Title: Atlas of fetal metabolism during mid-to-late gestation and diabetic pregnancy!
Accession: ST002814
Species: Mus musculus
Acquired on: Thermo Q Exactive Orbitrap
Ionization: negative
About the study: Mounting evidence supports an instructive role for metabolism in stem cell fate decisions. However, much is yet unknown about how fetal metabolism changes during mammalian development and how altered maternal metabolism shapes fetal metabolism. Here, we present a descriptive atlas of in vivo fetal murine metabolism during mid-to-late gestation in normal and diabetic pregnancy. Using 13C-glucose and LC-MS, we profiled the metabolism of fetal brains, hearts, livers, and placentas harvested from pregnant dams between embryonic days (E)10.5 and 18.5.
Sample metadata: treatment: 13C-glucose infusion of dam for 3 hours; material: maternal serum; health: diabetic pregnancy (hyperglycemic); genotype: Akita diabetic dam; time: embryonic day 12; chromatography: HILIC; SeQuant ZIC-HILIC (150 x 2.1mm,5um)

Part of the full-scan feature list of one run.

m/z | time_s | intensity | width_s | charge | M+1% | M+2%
307.1501 | 612 | 3.9e4 | 20 | - | - | -
351.0109 | 612 | 3.6e4 | 13 | - | - | -
198.9527 | 612 | 3.4e4 | 13 | - | - | -
205.0338 | 612 | 3.2e4 | 16 | - | - | -
210.9708 | 612 | 3.1e4 | 13 | - | - | -
254.9374 | 612 | 3.0e4 | 16 | - | - | -
255.0263 | 612 | 2.9e4 | 20 | - | - | -
250.0358 | 612 | 2.7e4 | 13 | - | - | -
182.9760 | 612 | 2.4e4 | 30 | - | - | -
259.0120 | 612 | 2.3e4 | 13 | - | - | -
392.1290 | 612 | 1.8e4 | 13 | - | - | -
98.9722 | 612 | 1.6e4 | 70 | - | - | -
102.0261 | 612 | 1.5e4 | 16 | - | - | -
351.0555 | 615 | 1.9e5 | 13 | 1 | 27 | 20
611.1417 | 615 | 1.8e5 | 16 | 1 | 41 | 16
174.9453 | 615 | 1.4e5 | 16 | - | - | -
261.0008 | 615 | 1.2e5 | 26 | - | - | -
122.9658 | 615 | 6.2e4 | 16 | - | - | -
186.9636 | 615 | 5.2e4 | 19 | - | - | -
433.0105 | 615 | 5.0e4 | 16 | - | - | -
136.9605 | 615 | 5.0e4 | 13 | - | - | -
166.9736 | 615 | 5.0e4 | 23 | - | - | -
288.9488 | 615 | 3.6e4 | 13 | - | - | -
357.0754 | 615 | 3.0e4 | 13 | - | - | -
131.0698 | 615 | 1.5e4 | 362 | - | - | -
194.9341 | 618 | 3.4e5 | 20 | - | - | -
216.9171 | 618 | 2.1e5 | 16 | - | - | -
411.0304 | 618 | 2.1e5 | 13 | - | - | -
365.1183 | 618 | 1.2e5 | 16 | - | - | -
270.9241 | 618 | 9.3e4 | 13 | - | - | -
158.9328 | 618 | 8.0e4 | 30 | - | - | -
336.8667 | 618 | 5.7e4 | 26 | - | - | -
175.0231 | 618 | 5.3e4 | 26 | - | - | -
272.9134 | 618 | 5.3e4 | 20 | - | - | -
238.8995 | 618 | 5.0e4 | 13 | - | - | -
314.8946 | 618 | 4.3e4 | 13 | - | - | -
96.9633 | 618 | 4.2e4 | 20 | - | - | -
94.9912 | 618 | 3.1e4 | 20 | - | - | -
374.8973 | 618 | 3.0e4 | 23 | - | - | -
182.9279 | 618 | 2.9e4 | 23 | - | - | -
79.9550 | 618 | 2.1e4 | 13 | - | - | -
224.9049 | 618 | 1.9e4 | 23 | - | - | -
261.1485 | 618 | 1.6e4 | 23 | - | - | -
118.9404 | 621 | 4.3e5 | 26 | - | - | -
96.9327 | 621 | 1.5e5 | 20 | - | - | -
508.9967 | 621 | 1.4e5 | 23 | 1 | 13 | -
194.8524 | 621 | 1.3e5 | 17 | - | - | -
96.9547 | 621 | 9.7e4 | 20 | - | - | -
264.9414 | 621 | 6.5e4 | 13 | - | - | -
314.8844 | 621 | 5.4e4 | 26 | - | - | -
103.9973 | 621 | 4.9e4 | 49 | - | - | -
96.9539 | 621 | 4.9e4 | 17 | - | - | -
628.9458 | 621 | 4.3e4 | 20 | - | - | -
218.9427 | 621 | 4.1e4 | 23 | - | - | -
296.9204 | 621 | 3.9e4 | 23 | - | - | -
306.9965 | 621 | 2.6e4 | 16 | - | - | -
623.8987 | 621 | 2.5e4 | 17 | - | - | -
180.9413 | 621 | 2.3e4 | 23 | - | - | -
174.9069 | 621 | 2.0e4 | 26 | - | - | -
174.9358 | 625 | 3.7e5 | 23 | - | - | -
307.0770 | 625 | 2.3e5 | 20 | 1 | 12 | -
138.9690 | 625 | 1.5e5 | 20 | - | - | -
182.9361 | 625 | 1.3e5 | 62 | - | - | -
405.0437 | 625 | 1.2e5 | 17 | - | - | -
194.9578 | 625 | 1.0e5 | 17 | - | - | -
96.9616 | 625 | 1.0e5 | 17 | - | - | -
183.9975 | 625 | 9.7e4 | 30 | - | - | -
168.0804 | 625 | 8.4e4 | 405 | - | - | -
194.9628 | 625 | 6.0e4 | 13 | - | - | -
134.9143 | 625 | 5.9e4 | 26 | - | - | -
252.9135 | 625 | 4.5e4 | 20 | - | - | -
184.9316 | 625 | 4.1e4 | 23 | - | - | -
218.9119 | 625 | 3.6e4 | 20 | - | - | -
412.8524 | 625 | 3.4e4 | 17 | - | - | -
606.9641 | 625 | 2.9e4 | 17 | - | - | -
426.9944 | 625 | 2.7e4 | 17 | - | - | -
216.8736 | 625 | 2.3e4 | 13 | - | - | -
374.8513 | 625 | 2.3e4 | 20 | - | - | -
94.9688 | 625 | 2.3e4 | 63 | - | - | -
316.8796 | 625 | 2.2e4 | 17 | - | - | -
120.9361 | 625 | 2.2e4 | 20 | - | - | -
272.9037 | 625 | 2.0e4 | 13 | - | - | -
441.9598 | 625 | 1.9e4 | 17 | - | - | -
644.9207 | 625 | 1.7e4 | 23 | - | - | -
336.8573 | 628 | 4.7e5 | 20 | - | - | -
195.9254 | 628 | 3.6e5 | 17 | - | - | -
369.0037 | 628 | 2.9e5 | 36 | 1 | 14 | 8
434.8226 | 628 | 2.1e5 | 17 | - | - | -
232.8819 | 628 | 2.1e5 | 20 | - | - | -
218.9037 | 628 | 2.0e5 | 20 | - | - | -
254.8930 | 628 | 1.8e5 | 20 | - | - | -
406.0132 | 628 | 1.7e5 | 20 | - | - | -
412.8407 | 628 | 1.5e5 | 13 | - | - | -
176.9153 | 628 | 1.5e5 | 17 | - | - | -
316.8710 | 628 | 1.3e5 | 20 | - | - | -
97.9578 | 628 | 1.3e5 | 20 | - | - | -
254.9025 | 628 | 1.2e5 | 23 | - | - | -
456.8051 | 628 | 1.1e5 | 20 | - | - | -
330.8493 | 628 | 1.1e5 | 20 | - | - | -
292.8937 | 628 | 1.1e5 | 13 | - | - | -
503.9801 | 628 | 9.7e4 | 17 | - | - | -
466.9699 | 628 | 8.6e4 | 20 | - | - | -
352.8310 | 628 | 6.5e4 | 20 | - | - | -
450.7969 | 628 | 5.7e4 | 13 | - | - | -
79.9555 | 628 | 5.4e4 | 17 | - | - | -
198.9176 | 628 | 5.2e4 | 17 | - | - | -
217.9074 | 628 | 4.5e4 | 20 | - | - | -
488.9519 | 628 | 4.4e4 | 20 | - | - | -
198.9259 | 628 | 3.8e4 | 13 | - | - | -
236.8826 | 628 | 3.8e4 | 17 | - | - | -
172.9823 | 628 | 3.8e4 | 10 | - | - | -
374.8414 | 628 | 3.5e4 | 13 | - | - | -
436.8188 | 628 | 3.4e4 | 13 | - | - | -
368.0074 | 628 | 3.3e4 | 33 | - | - | -
472.7788 | 628 | 3.3e4 | 13 | - | - | -
367.0084 | 628 | 3.1e4 | 33 | - | - | -
428.8155 | 628 | 3.0e4 | 13 | - | - | -
315.8744 | 628 | 2.9e4 | 13 | - | - | -
136.9509 | 628 | 2.8e4 | 23 | - | - | -
414.8374 | 628 | 2.8e4 | 13 | - | - | -
352.8696 | 628 | 2.7e4 | 17 | - | - | -
623.9291 | 628 | 2.6e4 | 13 | - | - | -
726.9148 | 628 | 2.4e4 | 13 | - | - | -
532.8010 | 628 | 2.2e4 | 13 | - | - | -
234.8785 | 628 | 2.1e4 | 13 | - | - | -
256.8891 | 628 | 1.8e4 | 13 | - | - | -
197.9212 | 628 | 1.8e4 | 13 | - | - | -
472.8176 | 628 | 1.7e4 | 13 | - | - | -
332.8458 | 628 | 1.6e4 | 13 | - | - | -
96.9476 | 632 | 2.1e5 | 23 | - | - | -
194.8953 | 632 | 1.9e5 | 17 | - | - | -
96.9336 | 632 | 1.7e5 | 20 | - | - | -
194.8551 | 632 | 1.5e5 | 17 | - | - | -
131.0242 | 632 | 1.1e5 | 14 | - | - | -
238.8901 | 632 | 1.0e5 | 23 | - | - | -
182.8985 | 632 | 8.7e4 | 40 | - | - | -
338.8527 | 632 | 6.2e4 | 20 | - | - | -
294.8851 | 632 | 4.1e4 | 20 | - | - | -
427.9937 | 632 | 3.8e4 | 20 | - | - | -
525.9598 | 632 | 3.3e4 | 13 | - | - | -
91.0295 | 632 | 2.6e4 | 378 | - | - | -
554.7810 | 632 | 2.5e4 | 17 | - | - | -
458.8012 | 632 | 2.3e4 | 13 | - | - | -
275.0162 | 632 | 2.3e4 | 13 | - | - | -
586.9190 | 632 | 2.2e4 | 13 | - | - | -
105.0362 | 632 | 1.9e4 | 375 | - | - | -
494.8001 | 632 | 1.9e4 | 13 | - | - | -
338.8617 | 632 | 1.5e4 | 17 | - | - | -
221.1809 | 632 | 1.4e4 | 30 | - | - | -
356.8867 | 632 | 1.4e4 | 20 | - | - | -
130.0210 | 635 | 2.9e5 | 23 | - | - | -
194.9347 | 635 | 2.2e5 | 13 | - | - | -
176.0178 | 635 | 2.0e5 | 23 | 1 | 15 | -
308.0466 | 635 | 1.5e5 | 33 | - | - | -
258.9906 | 635 | 1.1e5 | 27 | - | - | -
73.0279 | 635 | 4.2e4 | 385 | - | - | -
394.9651 | 635 | 3.8e4 | 20 | - | - | -
185.0279 | 635 | 2.7e4 | 47 | - | - | -
260.8721 | 635 | 2.3e4 | 20 | - | - | -
128.0700 | 635 | 1.8e4 | 61 | - | - | -
310.0423 | 635 | 1.5e4 | 23 | - | - | -
85.0278 | 638 | 2.3e5 | 33 | - | - | -
87.0069 | 638 | 2.1e5 | 10 | - | - | -
183.0295 | 638 | 9.4e4 | 66 | - | - | -
113.0135 | 638 | 8.6e4 | 13 | - | - | -
332.9494 | 638 | 8.4e4 | 10 | - | - | -
173.0336 | 638 | 4.7e4 | 17 | - | - | -
173.0683 | 638 | 4.2e4 | 20 | - | - | -
86.0311 | 638 | 3.9e4 | 30 | - | - | -
94.9913 | 638 | 3.6e4 | 20 | - | - | -
107.0486 | 638 | 1.7e4 | 40 | - | - | -
163.0597 | 638 | 1.6e4 | 260 | - | - | -
372.9688 | 642 | 3.1e5 | 23 | - | - | -
190.9504 | 642 | 2.4e5 | 20 | - | - | -
371.9728 | 642 | 8.4e4 | 23 | - | - | -
184.9665 | 642 | 4.9e4 | 26 | - | - | -
199.1688 | 642 | 4.7e4 | 388 | - | - | -
182.9794 | 642 | 3.5e4 | 33 | - | - | -
374.9753 | 642 | 3.3e4 | 20 | - | - | -
171.1013 | 642 | 3.0e4 | 378 | - | - | -
228.2036 | 642 | 2.2e4 | 73 | - | - | -
170.0808 | 642 | 1.7e4 | 169 | - | - | -
137.0259 | 642 | 1.6e4 | 362 | - | - | -
191.0253 | 645 | 4.6e5 | 20 | 1 | 19 | -
191.0358 | 645 | 2.4e5 | 16 | 1 | 21 | -
191.0544 | 645 | 2.3e5 | 16 | 1 | 18 | 31
190.9835 | 645 | 2.0e5 | 13 | 1 | 13 | -
191.0298 | 645 | 2.0e5 | 20 | - | - | -
190.9980 | 645 | 1.5e5 | 20 | 1 | 21 | 49
191.0399 | 645 | 1.2e5 | 26 | - | - | -
267.9610 | 645 | 6.3e4 | 26 | - | - | -
425.0013 | 645 | 5.4e4 | 16 | - | - | -
389.0597 | 645 | 5.3e4 | 27 | - | - | -
98.9652 | 645 | 5.3e4 | 379 | - | - | -
330.9511 | 645 | 5.3e4 | 23 | - | - | -
129.0541 | 645 | 4.7e4 | 395 | - | - | -
450.9461 | 645 | 4.5e4 | 20 | - | - | -
374.9577 | 645 | 4.1e4 | 23 | - | - | -
110.9943 | 645 | 3.5e4 | 20 | - | - | -
193.9987 | 645 | 3.1e4 | 20 | - | - | -
